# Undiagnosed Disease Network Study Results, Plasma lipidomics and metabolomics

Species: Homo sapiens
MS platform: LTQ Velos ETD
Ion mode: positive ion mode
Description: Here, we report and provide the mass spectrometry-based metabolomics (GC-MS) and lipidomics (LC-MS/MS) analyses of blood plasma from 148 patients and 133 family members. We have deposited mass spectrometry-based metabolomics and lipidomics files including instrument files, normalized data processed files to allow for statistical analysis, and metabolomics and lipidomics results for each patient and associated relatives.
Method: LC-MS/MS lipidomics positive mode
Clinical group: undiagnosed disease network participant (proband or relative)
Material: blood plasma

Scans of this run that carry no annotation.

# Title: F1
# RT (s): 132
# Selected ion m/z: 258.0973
88.070 13
98.991 30
151.001 5
153.087 8
158.982 8
167.989 11
179.965 5
180.964 9
185.143 4
186.036 20
194.168 10
199.138 10
212.188 13
213.228 7
214.024 9
217.045 6
223.128 9
226.050 6
230.077 8
239.111 9
240.065 69
241.096 100

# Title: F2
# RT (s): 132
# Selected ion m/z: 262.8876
142.938 39
164.920 100
262.888 86

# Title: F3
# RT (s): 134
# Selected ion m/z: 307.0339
126.916 33
151.059 5
180.974 100
195.005 11
289.180 11

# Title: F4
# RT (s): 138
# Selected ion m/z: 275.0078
83.106 6
112.945 74
113.942 6
151.070 10
162.954 9
169.120 7
179.081 9
193.109 5
211.113 8
214.199 7
215.090 14
217.126 5
219.179 6
229.189 34
231.198 8
233.148 14
243.176 30
245.010 12
247.152 25
256.177 9
257.154 100
258.103 22

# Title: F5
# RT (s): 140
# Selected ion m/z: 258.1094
104.107 96
184.073 6
258.113 100

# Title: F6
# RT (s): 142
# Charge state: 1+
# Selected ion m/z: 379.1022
118.871 32
153.202 37
195.042 100
195.068 40
276.724 40
321.050 84

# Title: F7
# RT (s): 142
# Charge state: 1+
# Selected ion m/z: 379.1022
194.986 9
257.204 5
319.234 10
320.299 6
321.036 100
329.284 6
333.146 5
336.360 7
343.218 7
347.293 15
361.153 32
370.763 36

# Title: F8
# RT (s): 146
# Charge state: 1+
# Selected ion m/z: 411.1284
93.027 5
93.061 5
110.035 5
127.015 25
184.073 10
190.197 5
197.059 17
227.068 100
353.077 12
399.173 5

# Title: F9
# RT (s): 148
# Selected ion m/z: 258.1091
104.107 100
184.073 6

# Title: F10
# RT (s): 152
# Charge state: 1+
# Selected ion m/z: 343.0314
131.080 19
203.088 13
205.017 8
209.088 8
210.981 9
240.130 22
254.078 13
255.131 28
263.263 10
267.173 8
268.046 19
269.007 9
282.203 100
283.104 33
284.087 13
285.039 11
297.131 9
299.185 8
300.808 17
302.124 18
308.134 8
325.221 61

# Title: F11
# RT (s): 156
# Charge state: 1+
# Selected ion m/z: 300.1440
164.878 9
236.161 4
241.176 18
254.212 5
282.241 27
283.166 100

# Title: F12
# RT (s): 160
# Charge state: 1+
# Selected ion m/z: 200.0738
103.006 22
135.886 7
141.068 25
142.065 15
155.133 33
158.124 6
164.167 28
168.063 42
171.175 25
172.201 12
182.151 100

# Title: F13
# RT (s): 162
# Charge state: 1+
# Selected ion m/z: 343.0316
90.000 10
111.017 19
122.965 14
124.072 19
137.091 14
181.003 29
183.144 12
188.887 12
197.158 20
211.256 20
213.198 39
214.226 18
255.100 99
260.997 85
274.114 17
279.068 25
285.055 32
295.064 11
301.003 51
306.936 12
325.213 100
326.337 12

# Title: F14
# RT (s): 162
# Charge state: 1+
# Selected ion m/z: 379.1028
291.258 12
297.044 12
319.230 8
321.023 100
333.380 4
337.236 4
347.198 4
361.206 17
370.695 4

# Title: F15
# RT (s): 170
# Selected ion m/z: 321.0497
127.016 13
165.031 13
195.042 100
321.050 51

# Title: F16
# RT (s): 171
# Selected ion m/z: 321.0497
126.932 25
147.049 4
159.091 10
194.987 100
275.227 4
277.114 9
303.250 9

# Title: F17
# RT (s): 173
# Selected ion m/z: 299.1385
155.131 11
178.875 10
194.919 11
197.011 10
199.131 23
201.144 8
209.111 8
211.097 11
220.813 10
225.160 13
229.212 9
239.021 49
243.265 8
253.054 46
257.087 18
258.123 10
263.231 26
265.011 10
267.001 19
271.133 42
281.119 100
282.132 24

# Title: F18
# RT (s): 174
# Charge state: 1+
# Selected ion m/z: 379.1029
92.016 30
110.048 29
164.930 100
201.090 38
276.853 36
356.921 63
367.827 38

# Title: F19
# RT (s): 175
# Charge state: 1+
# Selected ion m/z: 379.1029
137.102 5
177.048 7
234.973 4
249.216 5
258.998 5
267.131 6
275.099 5
277.347 9
280.897 10
287.287 6
293.359 4
319.238 11
321.120 27
333.285 5
335.216 5
337.280 8
343.170 8
347.241 10
357.204 6
361.213 100
362.174 9
370.807 8

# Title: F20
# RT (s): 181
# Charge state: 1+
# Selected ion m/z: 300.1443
123.120 6
130.036 11
137.079 4
168.077 19
171.046 22
200.067 20
237.174 6
240.012 7
241.187 19
243.266 4
249.216 11
254.294 7
255.225 6
258.200 4
259.238 15
277.153 12
282.199 46
283.148 100

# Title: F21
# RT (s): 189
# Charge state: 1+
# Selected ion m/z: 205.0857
104.071 64
133.065 31
135.092 100
135.117 36
148.113 30
149.097 32
163.076 36
177.091 42
177.126 30
178.069 66
187.075 36
188.070 42
190.061 28

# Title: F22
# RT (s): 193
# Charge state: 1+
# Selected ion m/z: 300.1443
99.021 11
149.178 5
165.114 4
179.063 5
193.132 7
215.129 4
216.154 8
224.227 4
240.040 5
241.133 39
247.048 7
254.189 9
258.142 7
259.058 5
270.097 7
272.263 4
282.263 76
283.125 100

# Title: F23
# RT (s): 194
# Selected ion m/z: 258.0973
86.114 10
99.120 43
104.038 27
105.075 9
118.099 11
161.131 8
171.052 10
172.043 10
176.102 21
183.967 19
185.820 12
194.018 24
197.948 20
216.228 13
217.099 14
222.254 12
226.181 11
227.094 18
230.107 10
239.182 25
240.108 65
241.059 100

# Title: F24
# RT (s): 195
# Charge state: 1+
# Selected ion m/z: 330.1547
85.083 9
99.963 5
123.977 4
145.056 8
165.108 9
168.131 5
186.086 14
186.994 6
207.026 100
256.285 6
268.165 13
269.152 13
270.143 47
271.155 16
272.049 18
284.254 6
297.062 8
298.101 72
311.181 4
312.211 23
313.066 15

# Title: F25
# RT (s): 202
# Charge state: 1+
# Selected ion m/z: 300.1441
123.049 17
148.157 9
168.092 38
169.175 30
172.951 6
176.121 6
193.039 7
194.163 5
197.072 8
198.118 6
202.959 7
211.121 6
215.987 6
240.228 15
241.049 17
256.219 11
258.097 10
264.086 9
265.163 7
272.192 6
282.146 60
283.113 100

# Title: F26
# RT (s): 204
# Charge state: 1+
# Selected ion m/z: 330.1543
145.104 7
165.113 1
186.058 12
207.124 1
258.098 1
269.175 1
270.178 3
330.155 100

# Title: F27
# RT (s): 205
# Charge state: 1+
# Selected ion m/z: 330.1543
85.087 12
144.991 8
149.105 6
166.047 6
167.129 7
186.057 26
187.088 7
207.077 100
209.116 4
236.857 4
268.247 16
269.287 32
270.113 69
271.196 64
272.144 26
285.191 6
294.057 5
298.000 13
302.017 11
311.932 14
313.206 29

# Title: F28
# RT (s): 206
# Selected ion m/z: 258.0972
85.110 16
99.076 29
104.133 9
155.091 12
155.903 7
160.194 5
168.145 5
186.206 11
199.144 9
212.231 5
216.843 22
224.128 8
240.114 23
241.190 100

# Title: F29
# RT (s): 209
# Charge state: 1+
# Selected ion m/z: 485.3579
184.074 100
185.064 5
302.146 25
385.217 27
467.194 6

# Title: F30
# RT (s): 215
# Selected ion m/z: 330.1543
144.102 1
145.104 3
186.058 5
207.124 2
271.190 19
330.155 100

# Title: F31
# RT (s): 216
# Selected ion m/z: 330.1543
85.026 14
169.086 4
207.008 14
271.129 100

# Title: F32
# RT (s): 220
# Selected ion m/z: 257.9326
86.020 8
98.940 18
104.135 12
137.122 7
138.941 6
142.176 6
147.057 7
171.093 5
183.222 11
185.981 8
197.145 9
210.154 9
212.051 13
213.127 8
215.270 6
217.049 6
226.148 9
229.001 10
230.160 18
239.140 29
240.170 90
241.124 100

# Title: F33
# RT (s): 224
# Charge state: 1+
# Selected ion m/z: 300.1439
167.967 6
193.009 9
195.060 6
201.842 5
204.099 6
216.954 6
240.170 5
241.109 8
243.821 5
254.114 22
255.161 7
264.023 7
271.179 4
282.090 47
283.110 100

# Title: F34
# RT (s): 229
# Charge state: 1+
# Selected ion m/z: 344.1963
102.091 20
144.102 12
237.974 10
257.125 14
284.193 36
285.196 61
297.123 100
312.146 20
313.152 17

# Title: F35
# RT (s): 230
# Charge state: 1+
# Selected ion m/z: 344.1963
85.087 4
182.222 4
184.035 4
193.194 5
240.229 7
256.090 4
264.136 7
274.261 5
280.943 5
283.258 12
284.264 30
285.147 100
286.240 29
295.178 12
297.195 7
302.257 4
308.257 5
309.085 8
312.217 32
313.204 4
327.189 51
328.084 5

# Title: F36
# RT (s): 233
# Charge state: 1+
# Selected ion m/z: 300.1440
283.122 100

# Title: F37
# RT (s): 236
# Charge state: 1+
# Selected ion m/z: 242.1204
113.069 4
122.927 5
127.121 4
142.026 9
150.062 12
155.089 14
164.125 7
167.924 5
169.974 12
182.139 32
183.033 9
185.132 6
196.140 9
200.099 24
207.097 7
209.096 5
210.182 4
214.240 5
224.093 100
225.065 45

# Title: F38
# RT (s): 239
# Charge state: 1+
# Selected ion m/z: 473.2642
198.912 13
251.130 10
270.979 9
287.204 8
325.140 7
341.126 8
351.263 11
353.171 16
357.275 11
363.242 8
369.421 9
371.102 41
409.774 9
413.024 25
413.730 16
415.241 18
417.189 15
429.228 18
431.834 11
437.178 58
455.319 100
456.258 18

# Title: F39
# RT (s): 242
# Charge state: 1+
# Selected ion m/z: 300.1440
123.077 4
167.993 5
226.120 4
265.287 4
282.110 24
283.158 100

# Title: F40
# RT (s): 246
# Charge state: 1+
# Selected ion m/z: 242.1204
95.920 5
123.141 16
134.854 6
138.159 7
153.112 10
155.998 9
158.083 4
167.029 4
169.210 5
171.190 10
175.140 12
178.172 16
182.138 13
197.187 15
200.258 39
201.078 6
207.207 11
224.194 100
225.203 85

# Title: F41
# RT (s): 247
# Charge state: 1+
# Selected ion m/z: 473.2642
151.128 11
181.117 10
202.981 10
209.115 13
269.268 21
283.280 12
323.139 11
325.282 24
353.072 22
371.267 48
409.425 9
415.192 44
415.922 16
417.308 23
427.296 18
431.663 20
437.190 58
438.329 12
441.337 14
455.431 100
456.385 19
464.497 8

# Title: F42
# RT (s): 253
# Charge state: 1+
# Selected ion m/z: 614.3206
99.058 7
111.945 7
127.015 27
196.019 6
197.057 14
227.068 100
241.064 13
242.188 6
245.094 19
300.943 6
356.402 7
400.352 7
401.208 75
413.815 7
441.100 7
489.337 7
515.721 14
527.214 25
531.228 7
533.720 19
541.703 7

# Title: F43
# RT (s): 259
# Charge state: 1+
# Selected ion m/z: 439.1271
194.987 53
283.053 8
313.090 100
383.015 32

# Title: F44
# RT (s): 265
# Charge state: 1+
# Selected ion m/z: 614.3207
104.127 6
113.956 5
127.015 23
197.058 15
227.068 100
245.093 14
330.294 7
398.369 8
401.208 100
439.118 8
440.913 7
517.163 9
527.217 32
596.638 6

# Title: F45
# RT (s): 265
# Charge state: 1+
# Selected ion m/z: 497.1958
127.015 9
165.031 7
179.047 10
181.026 24
182.030 9
183.031 6
195.042 67
196.045 31
197.046 23
283.109 6
284.113 10
285.115 5
313.120 18
314.124 28
315.126 18
369.183 19
370.186 52
371.189 50
439.128 16
440.132 82
441.134 100
497.197 90

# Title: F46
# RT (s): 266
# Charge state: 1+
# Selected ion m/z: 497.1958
370.120 11
371.115 6
439.128 24
440.090 100
441.025 70

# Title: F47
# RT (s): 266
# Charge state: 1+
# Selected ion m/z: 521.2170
128.934 12
165.185 9
189.219 7
257.251 7
264.200 22
279.197 9
319.386 8
329.290 10
337.099 13
345.319 10
347.326 33
373.286 8
391.798 27
413.940 47
421.878 8
422.972 7
482.889 10
484.453 24
485.186 24
489.686 8
502.439 100
512.424 18

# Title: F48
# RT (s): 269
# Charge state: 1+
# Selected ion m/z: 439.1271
194.993 89
283.041 8
313.064 100
382.996 42

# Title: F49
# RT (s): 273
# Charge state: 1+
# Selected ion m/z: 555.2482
495.215 24
496.185 93
497.176 100
537.484 4

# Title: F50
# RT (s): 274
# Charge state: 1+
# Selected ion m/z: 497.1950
127.015 8
165.031 7
179.046 6
181.026 18
182.029 7
183.030 5
195.042 56
196.045 29
197.046 21
283.109 5
284.112 6
285.115 4
313.120 14
314.123 21
315.125 18
369.183 15
370.185 36
371.188 48
439.127 9
440.132 59
441.133 100
497.196 84

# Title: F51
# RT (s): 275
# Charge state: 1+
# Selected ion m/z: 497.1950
370.206 10
371.201 6
439.152 23
440.150 100
441.118 87

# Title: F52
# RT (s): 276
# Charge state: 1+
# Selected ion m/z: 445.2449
209.194 6
243.043 5
255.194 5
256.150 7
269.173 8
301.270 5
325.374 5
343.200 8
347.144 6
357.131 8
371.389 5
385.068 9
387.100 10
391.393 7
399.315 9
402.995 11
409.266 29
426.249 8
427.323 77
428.508 15
429.117 100
436.751 13

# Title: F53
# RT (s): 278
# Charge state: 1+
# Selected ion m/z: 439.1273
164.959 4
195.002 100
313.074 44
382.996 34

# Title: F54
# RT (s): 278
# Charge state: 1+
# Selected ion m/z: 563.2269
104.107 6
195.042 25
313.120 9
369.183 22
439.128 59
495.191 100
503.277 9
504.271 5

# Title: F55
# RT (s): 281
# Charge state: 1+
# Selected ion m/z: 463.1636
253.008 4
274.945 19
350.961 12
407.042 100

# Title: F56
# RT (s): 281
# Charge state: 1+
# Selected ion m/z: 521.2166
152.835 5
282.291 6
303.247 9
343.402 6
347.288 24
385.243 5
401.244 7
409.367 5
422.958 13
437.372 5
450.308 7
457.813 7
461.375 12
463.345 6
467.490 7
477.029 9
485.312 18
489.414 8
502.511 100
503.428 73
504.401 23
512.760 9

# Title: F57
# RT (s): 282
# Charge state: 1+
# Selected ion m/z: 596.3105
194.910 4
239.244 8
283.166 6
327.218 8
371.317 21
460.168 4
477.054 10
495.164 30
498.301 14
499.113 21
509.177 100
509.890 5
511.057 13
533.210 10
536.446 9
537.435 4
577.768 10
578.378 18
579.281 19
585.341 5
586.756 4

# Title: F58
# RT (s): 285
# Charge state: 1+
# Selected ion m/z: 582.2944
462.311 23
484.385 5
485.073 7
495.168 100
509.202 10
522.419 5
564.192 10

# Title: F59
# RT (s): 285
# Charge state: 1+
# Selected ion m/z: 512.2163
104.107 44
161.936 5
164.930 49
177.793 5
184.073 100
311.936 5
324.658 5
350.824 5
375.316 5
382.905 5
431.789 28
482.428 6
494.320 12
503.732 5

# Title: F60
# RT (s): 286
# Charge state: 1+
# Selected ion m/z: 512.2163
184.096 6
327.222 4
456.094 12
493.287 4
494.291 48
495.161 100
503.206 8

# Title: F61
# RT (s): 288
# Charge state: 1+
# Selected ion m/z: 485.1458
184.068 10
281.174 7
295.145 10
302.148 23
353.215 6
355.273 8
359.327 8
363.834 14
387.398 8
423.333 11
424.197 7
425.207 32
427.124 9
440.293 19
443.372 7
448.360 7
449.248 24
453.261 9
466.456 39
467.305 100
468.151 39
476.868 28

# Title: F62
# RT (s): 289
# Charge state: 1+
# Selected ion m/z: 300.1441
98.093 9
151.102 9
180.180 11
183.958 6
194.058 6
200.052 12
224.203 11
225.021 8
234.196 16
239.019 7
240.148 23
241.208 48
242.049 9
244.135 13
246.841 16
255.087 26
257.233 16
258.109 13
265.159 18
280.276 8
282.270 96
283.176 100

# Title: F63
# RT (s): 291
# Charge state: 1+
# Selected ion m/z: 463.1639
274.978 11
351.007 5
407.049 100
445.171 5
